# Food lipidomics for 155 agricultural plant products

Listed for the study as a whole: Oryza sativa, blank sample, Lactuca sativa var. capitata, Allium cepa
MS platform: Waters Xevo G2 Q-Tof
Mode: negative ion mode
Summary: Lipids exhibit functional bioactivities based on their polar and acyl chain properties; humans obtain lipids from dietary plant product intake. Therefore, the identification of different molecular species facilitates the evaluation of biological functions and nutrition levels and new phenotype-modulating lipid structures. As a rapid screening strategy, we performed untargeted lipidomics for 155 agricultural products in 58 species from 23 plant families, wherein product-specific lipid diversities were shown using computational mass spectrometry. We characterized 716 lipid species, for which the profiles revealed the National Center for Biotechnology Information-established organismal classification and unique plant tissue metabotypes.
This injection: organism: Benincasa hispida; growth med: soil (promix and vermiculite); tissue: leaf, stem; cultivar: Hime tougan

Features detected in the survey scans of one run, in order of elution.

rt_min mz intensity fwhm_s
9.92 671.475 7.5e2 4
9.92 102.933 2.1e2 1
9.93 693.460 5.1e2 2
9.93 257.819 3.2e2 2
9.93 734.463 2.1e2 3
9.93 137.008 2.0e2 2
9.93 696.476 3.4e2 3
9.94 299.205 5.7e2 5
9.94 107.023 3.0e2 2
9.94 142.882 2.9e2 2
9.94 127.049 3.3e2 2
9.94 124.051 2.5e2 3
9.95 146.968 4.1e2 2
9.95 691.443 3.2e2 2
9.95 320.717 2.8e2 2
9.95 940.536 2.0e2 3
9.96 164.838 2.6e2 1
9.96 221.848 2.4e2 1
9.97 199.805 4.0e2 2
9.97 754.430 2.4e2 2
9.97 101.934 2.3e2 7
9.97 647.669 2.1e2 3
9.97 937.541 4.6e2 4
9.97 144.884 3.5e2 4
9.98 695.460 5.6e2 3
9.98 951.523 3.7e2 4
9.98 697.480 3.5e2 1
9.98 154.066 2.5e2 1
9.99 670.465 4.1e2 6
9.99 134.896 2.1e2 3
10.00 142.882 5.3e2 2
10.00 123.056 3.2e2 2
10.00 694.457 3.1e2 4
10.01 695.477 4.7e2 2
10.01 231.935 3.0e2 2
10.01 124.052 2.4e2 3
10.01 146.967 4.9e2 3
10.01 106.042 3.0e2 2
10.01 181.941 2.0e2 2
10.02 299.205 5.1e2 1
10.02 691.449 2.6e2 2
10.02 119.027 2.0e2 3
10.02 693.461 6.4e2 2
10.02 134.038 2.5e2 5
10.02 255.824 2.5e2 2
10.02 121.042 2.4e2 1
10.03 697.489 3.1e2 7
10.03 219.850 2.8e2 1
10.03 953.530 2.4e2 2
10.03 698.483 2.3e2 2
10.04 195.811 5.9e2 3
10.04 938.532 3.3e2 2
10.04 699.507 2.9e2 2
10.05 159.978 2.8e2 2
10.05 691.436 3.7e2 5
10.06 696.487 2.5e2 4
10.06 197.808 6.4e2 5
10.06 113.002 4.5e2 1
10.06 123.055 3.1e2 2
10.06 219.845 3.0e2 3
10.06 939.542 1.9e2 2
10.07 109.043 6.9e2 4
10.08 485.279 2.6e2 2
10.08 169.876 2.8e2 2
10.09 322.713 3.8e2 4
10.09 937.523 3.5e2 3
10.09 697.479 2.8e2 4
10.09 134.041 2.0e2 2
10.09 695.475 4.2e2 2
10.09 106.041 3.2e2 3
10.09 952.498 2.6e2 1
10.09 673.491 2.1e2 2
10.10 324.714 2.8e2 4
10.11 320.720 5.0e2 2
10.11 123.058 3.7e2 2
10.11 672.483 3.4e2 3
10.11 732.462 2.5e2 3
10.11 199.810 2.3e2 4
10.11 187.945 2.6e2 2
10.11 257.819 2.2e2 1
10.12 137.036 2.8e2 2
10.12 754.445 2.4e2 3
10.12 219.843 2.6e2 3
10.13 197.810 5.7e2 3
10.13 951.518 2.3e2 5
10.13 101.933 2.0e2 3
10.13 320.715 3.7e2 3
10.14 146.968 6.9e2 2
10.14 221.840 4.6e2 3
10.14 124.057 2.3e2 5
10.15 672.474 4.9e2 3
10.15 322.719 4.0e2 6
10.15 159.978 2.2e2 3
10.16 697.493 2.9e2 3
10.16 130.042 2.5e2 3
10.16 123.060 2.4e2 2
10.16 937.556 4.6e2 3
10.16 199.807 2.2e2 1
10.18 691.445 3.4e2 4
10.19 219.847 3.0e2 5
